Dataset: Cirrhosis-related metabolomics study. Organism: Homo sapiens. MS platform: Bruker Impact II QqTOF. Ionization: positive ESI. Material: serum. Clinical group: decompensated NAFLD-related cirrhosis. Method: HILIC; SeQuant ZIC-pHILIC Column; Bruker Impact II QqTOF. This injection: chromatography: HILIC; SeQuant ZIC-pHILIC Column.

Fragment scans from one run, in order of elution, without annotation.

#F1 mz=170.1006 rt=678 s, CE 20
83.0630;14
96.0713;18
97.0792;9
109.0799;16
124.0909;100
125.0942;11
170.0976;12

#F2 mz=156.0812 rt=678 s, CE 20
83.0628;22
98.9788;46
110.0748;100
116.9900;15

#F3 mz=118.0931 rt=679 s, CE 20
118.0900;100

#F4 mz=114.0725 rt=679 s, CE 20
70.0677;100

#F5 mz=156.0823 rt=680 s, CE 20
82.0555;13
83.0637;26
93.0499;13
98.9793;20
110.0747;100
116.9894;12

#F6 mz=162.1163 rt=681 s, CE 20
162.1168;100

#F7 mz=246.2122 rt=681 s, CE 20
88.0792;22
246.2116;100

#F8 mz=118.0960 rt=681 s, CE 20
118.0898;100

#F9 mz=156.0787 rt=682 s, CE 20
82.0546;14
83.0631;24
93.0471;13
98.9790;25
110.0749;100
116.9894;15
156.0806;11

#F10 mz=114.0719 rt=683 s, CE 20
70.0680;100

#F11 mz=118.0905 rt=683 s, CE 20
118.0900;100

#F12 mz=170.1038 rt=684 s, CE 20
68.0527;6
81.0475;7
83.0641;13
96.0720;16
97.0792;9
109.0792;16
124.0910;100
125.0941;8

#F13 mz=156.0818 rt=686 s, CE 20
82.0547;12
83.0629;16
93.0479;15
98.9788;29
110.0749;100

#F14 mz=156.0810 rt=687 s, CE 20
82.0550;11
83.0629;20
93.0485;10
95.0641;10
98.9790;21
110.0750;100
156.0814;11

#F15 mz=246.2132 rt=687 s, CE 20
70.0679;34
88.0781;25
246.2105;100

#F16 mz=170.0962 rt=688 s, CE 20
83.0634;17
96.0715;19
97.0789;9
109.0792;15
124.0909;100
125.0741;6
125.0938;7
170.0973;12

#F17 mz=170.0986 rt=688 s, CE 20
83.0626;15
96.0715;19
97.0791;11
109.0801;20
124.0909;100
125.0947;8
170.0979;16

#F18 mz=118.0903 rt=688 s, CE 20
118.0897;100

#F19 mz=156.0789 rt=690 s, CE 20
82.0560;11
83.0632;22
93.0488;7
95.0635;7
98.9789;18
110.0751;100
156.0815;8

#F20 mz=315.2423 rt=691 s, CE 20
315.2383;100

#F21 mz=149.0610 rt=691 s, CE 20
84.0473;100
130.0536;26

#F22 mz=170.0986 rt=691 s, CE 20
83.0637;21
96.0722;24
97.0787;13
109.0801;24
124.0909;100
125.0948;7
170.0979;26

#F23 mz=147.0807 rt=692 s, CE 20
84.0474;100
130.0539;21

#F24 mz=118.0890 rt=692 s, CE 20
118.0906;100

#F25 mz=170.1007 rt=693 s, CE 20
83.0640;15
96.0714;22
97.0791;13
109.0792;20
124.0908;100

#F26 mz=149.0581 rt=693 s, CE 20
84.0474;100
130.0544;41

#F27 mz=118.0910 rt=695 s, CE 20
118.0901;100

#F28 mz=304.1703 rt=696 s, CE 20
175.1244;100

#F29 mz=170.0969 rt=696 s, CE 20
81.0482;5
83.0636;14
96.0713;21
109.0797;22
124.0908;100
125.0938;6
170.0970;13

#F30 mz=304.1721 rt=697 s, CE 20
70.0675;50
175.1229;77
304.1678;100

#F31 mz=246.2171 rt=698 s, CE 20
228.2026;100

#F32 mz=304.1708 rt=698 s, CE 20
175.1237;32
286.1594;22
304.1678;100

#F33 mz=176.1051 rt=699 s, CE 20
118.0901;100

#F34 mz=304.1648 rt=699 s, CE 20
70.0685;22
116.0745;25
175.1229;39
304.1682;100

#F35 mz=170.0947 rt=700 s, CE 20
68.0524;7
83.0631;20
96.0710;24
97.0782;12
109.0797;18
124.0910;100
125.0939;8
170.0960;17

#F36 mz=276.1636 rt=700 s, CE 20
84.0473;60
84.0839;69
98.9789;100
116.9888;31
130.0541;41
130.0901;47
147.1165;49
148.0649;34
175.0331;28

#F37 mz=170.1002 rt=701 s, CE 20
83.0634;14
96.0710;18
97.0785;10
109.0797;22
124.0908;100
125.0746;8
125.0940;11
170.0971;20

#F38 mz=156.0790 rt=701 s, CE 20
82.0555;11
83.0634;29
93.0476;17
95.0636;10
98.9787;12
110.0749;100
111.0596;5
111.0781;6
156.0815;15

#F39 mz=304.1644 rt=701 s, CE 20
70.0674;30
116.0746;29
175.1235;71
304.1681;100

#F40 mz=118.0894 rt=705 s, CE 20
118.0901;100

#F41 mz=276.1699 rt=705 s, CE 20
84.0478;60
84.0837;100
98.9783;57
130.0905;50
147.1176;73
274.2433;28

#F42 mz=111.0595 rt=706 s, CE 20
111.0588;100

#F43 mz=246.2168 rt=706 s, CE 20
88.0790;100

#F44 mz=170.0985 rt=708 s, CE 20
81.0471;10
83.0636;22
96.0710;29
97.0788;11
109.0802;25
124.0908;100
170.0966;16

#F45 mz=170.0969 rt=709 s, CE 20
83.0632;23
96.0710;24
97.0787;9
109.0793;14
124.0908;100
125.0937;7
170.0973;13

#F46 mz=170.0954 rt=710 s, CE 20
83.0638;18
96.0713;36
97.0794;12
109.0804;21
124.0907;100
125.0953;8
170.0973;23

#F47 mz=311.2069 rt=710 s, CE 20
156.0821;100

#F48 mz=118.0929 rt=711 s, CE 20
118.0902;100

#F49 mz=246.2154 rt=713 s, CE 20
88.0786;20
246.2117;100

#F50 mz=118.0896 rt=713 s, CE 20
118.0908;100

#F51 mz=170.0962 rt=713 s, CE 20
83.0631;15
95.0630;11
96.0717;35
97.0787;14
109.0792;25
124.0910;100
170.0972;20

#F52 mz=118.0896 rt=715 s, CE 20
118.0902;100

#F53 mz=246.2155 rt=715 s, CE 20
246.2114;100

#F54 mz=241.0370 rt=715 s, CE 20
74.0085;39
74.0262;56
120.0155;100
122.0313;34
151.9872;100

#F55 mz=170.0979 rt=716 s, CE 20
81.0473;8
83.0631;13
95.0644;8
96.0711;34
97.0785;13
109.0793;25
124.0910;100
126.1066;8
170.0972;21

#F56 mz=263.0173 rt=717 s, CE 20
119.0222;100

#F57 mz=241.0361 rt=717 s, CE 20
74.0086;37
74.0263;65
120.0149;100
122.0304;44
151.9879;83
241.0360;23

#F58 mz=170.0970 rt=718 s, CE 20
81.0478;11
83.0631;16
95.0631;9
96.0713;39
97.0783;14
109.0799;29
124.0905;100
170.0966;34

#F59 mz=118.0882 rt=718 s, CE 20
118.0898;100

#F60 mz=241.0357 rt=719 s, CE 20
74.0088;31
74.0264;57
120.0150;100
122.0309;47
151.9877;77
154.0040;6
241.0360;20

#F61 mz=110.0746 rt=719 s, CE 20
82.0556;100
83.0634;77

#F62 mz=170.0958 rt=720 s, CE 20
81.0469;6
83.0632;14
95.0632;12
96.0715;39
97.0791;10
109.0804;22
124.0909;100
125.0944;11
126.1078;7
170.0975;23

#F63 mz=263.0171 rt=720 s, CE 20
101.0115;95
119.0231;100

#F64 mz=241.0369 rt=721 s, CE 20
74.0084;35
74.0264;68
120.0152;100
122.0311;48
151.9878;66
153.9841;7
154.0048;5
195.0307;6
241.0367;23

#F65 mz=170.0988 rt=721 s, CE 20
81.0477;9
83.0635;23
96.0719;47
97.0792;15
109.0799;28
124.0909;100
170.0975;29

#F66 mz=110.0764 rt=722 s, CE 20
83.0633;100
110.0745;92

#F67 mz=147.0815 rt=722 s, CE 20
84.0475;100

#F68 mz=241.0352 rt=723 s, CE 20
73.0317;4
74.0085;34
74.0264;66
76.0246;5
120.0152;100
121.0178;4
122.0311;46
151.9877;67
153.9836;6
195.0288;7
241.0369;15

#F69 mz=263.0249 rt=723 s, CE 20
101.0119;100

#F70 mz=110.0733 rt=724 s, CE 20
82.0557;100
83.0637;100
110.0746;91

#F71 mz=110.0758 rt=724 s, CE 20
82.0554;47
83.0641;100
110.0745;46

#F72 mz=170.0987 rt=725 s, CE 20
81.0473;9
83.0634;20
95.0629;19
96.0715;73
97.0785;16
109.0799;38
124.0909;100
125.0952;9
126.1063;7
170.0970;33

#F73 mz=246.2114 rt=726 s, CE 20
88.0795;35
246.2113;100

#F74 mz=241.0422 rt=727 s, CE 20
73.0311;6
74.0085;35
74.0263;72
120.0150;100
121.0190;6
122.0119;7
122.0311;34
151.9875;70
153.9837;5
195.0322;5
